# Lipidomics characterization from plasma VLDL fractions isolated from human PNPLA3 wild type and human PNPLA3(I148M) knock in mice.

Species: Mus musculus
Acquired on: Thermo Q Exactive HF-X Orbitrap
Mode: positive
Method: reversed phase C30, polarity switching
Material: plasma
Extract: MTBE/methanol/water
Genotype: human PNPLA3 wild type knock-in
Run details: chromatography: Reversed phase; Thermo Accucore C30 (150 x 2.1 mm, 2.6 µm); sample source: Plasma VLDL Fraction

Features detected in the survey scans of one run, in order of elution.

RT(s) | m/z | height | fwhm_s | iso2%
1521 | 291.181 | 2.4e5 | 6 | -
1521 | 349.160 | 2.3e5 | 5 | -
1521 | 256.140 | 2.2e5 | 11 | -
1521 | 359.292 | 1.8e5 | 4 | -
1522 | 367.170 | 9.2e5 | 7 | -
1522 | 323.145 | 8.7e5 | 10 | -
1522 | 365.205 | 8.5e5 | 7 | -
1522 | 268.140 | 8.4e5 | 7 | -
1522 | 297.167 | 7.9e5 | 9 | -
1522 | 205.170 | 7.7e5 | 8 | -
1522 | 269.161 | 7.5e5 | 10 | -
1522 | 367.209 | 7.0e5 | 6 | -
1522 | 349.234 | 6.0e5 | 12 | -
1522 | 226.130 | 5.9e5 | 10 | -
1522 | 263.187 | 5.2e5 | 15 | -
1522 | 351.214 | 5.2e5 | 11 | -
1522 | 252.182 | 5.0e5 | 19 | -
1522 | 355.209 | 4.7e5 | 7 | -
1522 | 429.221 | 4.7e5 | 6 | -
1522 | 220.935 | 4.4e5 | 5 | -
1522 | 205.020 | 4.4e5 | 5 | -
1522 | 430.914 | 4.1e5 | 5 | -
1522 | 231.135 | 4.0e5 | 29 | -
1522 | 411.210 | 4.0e5 | 7 | -
1522 | 329.157 | 3.7e5 | 10 | -
1522 | 293.197 | 3.6e5 | 13 | -
1522 | 307.176 | 3.5e5 | 6 | -
1522 | 295.151 | 3.5e5 | 11 | -
1522 | 295.956 | 3.3e5 | 6 | -
1522 | 266.124 | 3.2e5 | 9 | -
1522 | 369.225 | 3.2e5 | 12 | -
1522 | 340.932 | 3.2e5 | 4 | -
1522 | 340.173 | 3.1e5 | 7 | -
1522 | 357.188 | 3.0e5 | 8 | -
1522 | 399.210 | 3.0e5 | 8 | -
1522 | 261.171 | 2.9e5 | 16 | -
1522 | 213.207 | 2.9e5 | 14 | -
1522 | 379.208 | 2.8e5 | 9 | -
1522 | 407.215 | 2.8e5 | 7 | -
1522 | 217.166 | 2.7e5 | 25 | -
1522 | 289.238 | 2.6e5 | 15 | -
1522 | 349.209 | 2.6e5 | 12 | -
1522 | 264.182 | 2.6e5 | 19 | -
1522 | 401.226 | 2.5e5 | 7 | -
1522 | 296.171 | 2.4e5 | 11 | -
1522 | 366.188 | 2.3e5 | 6 | -
1522 | 424.896 | 2.3e5 | 4 | -
1522 | 265.141 | 2.2e5 | 28 | -
1522 | 317.193 | 2.1e5 | 36 | -
1522 | 285.155 | 2.1e5 | 8 | -
1522 | 256.202 | 1.9e5 | 8 | -
1522 | 280.258 | 1.7e5 | 6 | -
1522 | 242.125 | 1.6e5 | 8 | -
1523 | 321.203 | 8.5e5 | 12 | -
1523 | 246.101 | 8.1e5 | 9 | -
1523 | 335.219 | 7.6e5 | 9 | -
1523 | 351.177 | 6.6e5 | 7 | -
1523 | 212.152 | 6.3e5 | 7 | -
1523 | 455.236 | 5.5e5 | 7 | -
1523 | 257.161 | 5.5e5 | 11 | -
1523 | 425.226 | 5.3e5 | 6 | -
1523 | 413.226 | 5.0e5 | 7 | -
1523 | 367.245 | 4.6e5 | 14 | -
1523 | 467.236 | 4.5e5 | 5 | -
1523 | 395.215 | 4.4e5 | 8 | -
1523 | 321.166 | 4.4e5 | 10 | -
1523 | 443.236 | 4.4e5 | 7 | -
1523 | 272.944 | 4.3e5 | 6 | -
1523 | 307.150 | 4.3e5 | 9 | -
1523 | 331.224 | 3.8e5 | 19 | -
1523 | 439.204 | 3.7e5 | 6 | -
1523 | 354.188 | 3.6e5 | 7 | -
1523 | 382.183 | 3.6e5 | 6 | -
1523 | 267.145 | 3.5e5 | 12 | -
1523 | 439.242 | 3.5e5 | 6 | -
1523 | 363.213 | 3.4e5 | 9 | -
1523 | 233.176 | 3.4e5 | 11 | -
1523 | 233.140 | 3.3e5 | 11 | -
1523 | 277.166 | 3.3e5 | 8 | -
1523 | 249.207 | 3.3e5 | 13 | -
1523 | 305.172 | 3.2e5 | 18 | -
1523 | 333.203 | 3.1e5 | 12 | -
1523 | 335.182 | 3.1e5 | 11 | -
1523 | 250.130 | 3.0e5 | 16 | -
1523 | 324.178 | 3.0e5 | 9 | -
1523 | 393.199 | 2.9e5 | 7 | -
1523 | 238.130 | 2.9e5 | 12 | -
1523 | 308.183 | 2.9e5 | 12 | -
1523 | 451.203 | 2.8e5 | 3 | -
1523 | 423.209 | 2.8e5 | 6 | -
1523 | 372.199 | 2.7e5 | 5 | -
1523 | 387.323 | 2.6e5 | 13 | -
1523 | 236.151 | 2.6e5 | 15 | -
1523 | 265.132 | 2.5e5 | 7 | -
1523 | 280.139 | 2.4e5 | 7 | -
1523 | 365.155 | 2.4e5 | 5 | -
1523 | 437.225 | 2.4e5 | 5 | -
1523 | 459.231 | 2.4e5 | 3 | -
1523 | 278.197 | 2.4e5 | 11 | -
1523 | 340.209 | 2.3e5 | 21 | -
1523 | 333.166 | 2.3e5 | 9 | -
1523 | 381.261 | 2.1e5 | 15 | -
1523 | 377.229 | 2.1e5 | 5 | -
1523 | 330.167 | 2.0e5 | 8 | -
1523 | 280.213 | 1.9e5 | 17 | -
1523 | 222.171 | 1.9e5 | 29 | -
1523 | 272.135 | 1.9e5 | 6 | -
1523 | 370.183 | 1.8e5 | 4 | -
1523 | 245.161 | 1.8e5 | 23 | -
1523 | 321.264 | 1.7e5 | 15 | -
1524 | 353.229 | 8.3e5 | 13 | -
1524 | 307.188 | 7.7e5 | 9 | -
1524 | 283.187 | 7.4e5 | 12 | -
1524 | 249.155 | 7.3e5 | 10 | -
1524 | 265.177 | 6.6e5 | 12 | -
1524 | 363.225 | 6.2e5 | 8 | -
1524 | 283.213 | 5.6e5 | 13 | -
1524 | 379.220 | 5.4e5 | 8 | -
1524 | 427.241 | 5.3e5 | 6 | -
1524 | 309.167 | 5.3e5 | 8 | -
1524 | 453.220 | 5.1e5 | 6 | -
1524 | 303.156 | 4.7e5 | 7 | -
1524 | 409.231 | 4.6e5 | 6 | -
1524 | 356.203 | 4.5e5 | 6 | -
1524 | 279.156 | 4.2e5 | 17 | -
1524 | 345.240 | 3.9e5 | 12 | -
1524 | 321.240 | 3.9e5 | 25 | -
1524 | 263.161 | 3.9e5 | 8 | -
1524 | 368.204 | 3.9e5 | 7 | -
1524 | 242.172 | 3.7e5 | 10 | -
1524 | 384.199 | 3.6e5 | 5 | -
1524 | 307.224 | 3.5e5 | 32 | -
1524 | 348.178 | 3.4e5 | 4 | -
1524 | 283.151 | 3.4e5 | 10 | -
1524 | 441.220 | 3.4e5 | 9 | -
1524 | 338.193 | 3.2e5 | 7 | -
1524 | 230.186 | 3.2e5 | 11 | -
1524 | 421.231 | 2.9e5 | 6 | -
1524 | 232.120 | 2.9e5 | 6 | -
1524 | 291.218 | 2.7e5 | 23 | -
1524 | 349.198 | 2.7e5 | 11 | -
1524 | 336.177 | 2.7e5 | 8 | -
1524 | 250.166 | 2.6e5 | 14 | -
1524 | 365.229 | 2.6e5 | 19 | -
1524 | 247.192 | 2.6e5 | 10 | -
1524 | 350.193 | 2.5e5 | 9 | -
1524 | 317.208 | 2.3e5 | 13 | -
1524 | 365.266 | 2.3e5 | 11 | -
1524 | 396.199 | 2.2e5 | 4 | -
1524 | 297.228 | 2.2e5 | 16 | -
1524 | 224.882 | 2.2e5 | 69 | -
1524 | 213.005 | 2.1e5 | 4 | -
1524 | 303.193 | 2.1e5 | 13 | -
1524 | 334.198 | 2.1e5 | 7 | -
1524 | 373.307 | 2.0e5 | 12 | -
1524 | 289.140 | 1.9e5 | 10 | -
1524 | 326.193 | 1.9e5 | 6 | -
1524 | 292.213 | 1.8e5 | 15 | -
1525 | 309.203 | 9.2e5 | 14 | -
1525 | 269.172 | 7.8e5 | 29 | -
1525 | 213.171 | 7.5e5 | 23 | -
1525 | 210.173 | 7.3e5 | 6 | -
1525 | 261.066 | 5.9e5 | 13 | -
1525 | 319.224 | 5.6e5 | 16 | -
1525 | 222.135 | 4.9e5 | 16 | -
1525 | 268.177 | 4.6e5 | 19 | -
1525 | 279.193 | 4.5e5 | 28 | -
1525 | 365.192 | 3.8e5 | 12 | -
1525 | 266.197 | 3.8e5 | 14 | -
1525 | 234.135 | 3.8e5 | 12 | -
1525 | 247.155 | 3.6e5 | 10 | -
1525 | 291.156 | 3.6e5 | 14 | -
1525 | 381.236 | 3.5e5 | 7 | -
1525 | 403.318 | 3.4e5 | 14 | -
1525 | 205.075 | 3.3e5 | 10 | -
1525 | 366.225 | 2.7e5 | 6 | -
1525 | 347.219 | 2.7e5 | 8 | -
1525 | 303.254 | 2.7e5 | 13 | -
1525 | 377.204 | 2.7e5 | 9 | -
1525 | 266.161 | 2.5e5 | 13 | -
1525 | 393.236 | 2.4e5 | 6 | -
1525 | 353.266 | 1.9e5 | 10 | -
1525 | 204.088 | 1.8e5 | 16 | -
1525 | 391.220 | 1.8e5 | 5 | -
1525 | 232.112 | 1.6e5 | 18 | -
1526 | 295.224 | 6.6e5 | 17 | -
1526 | 211.093 | 5.7e5 | 13 | -
1526 | 398.303 | 5.7e5 | 11 | -
1526 | 269.233 | 5.6e5 | 11 | -
1526 | 235.192 | 5.4e5 | 18 | -
1526 | 293.208 | 5.1e5 | 19 | -
1526 | 301.223 | 4.7e5 | 9 | -
1526 | 351.250 | 4.7e5 | 18 | -
1526 | 228.146 | 4.3e5 | 17 | -
1526 | 352.209 | 4.0e5 | 8 | -
1526 | 289.116 | 4.0e5 | 21 | -
1526 | 291.193 | 3.7e5 | 16 | -
1526 | 251.161 | 3.2e5 | 21 | -
1526 | 412.318 | 3.2e5 | 10 | -
1526 | 273.086 | 3.2e5 | 10 | -
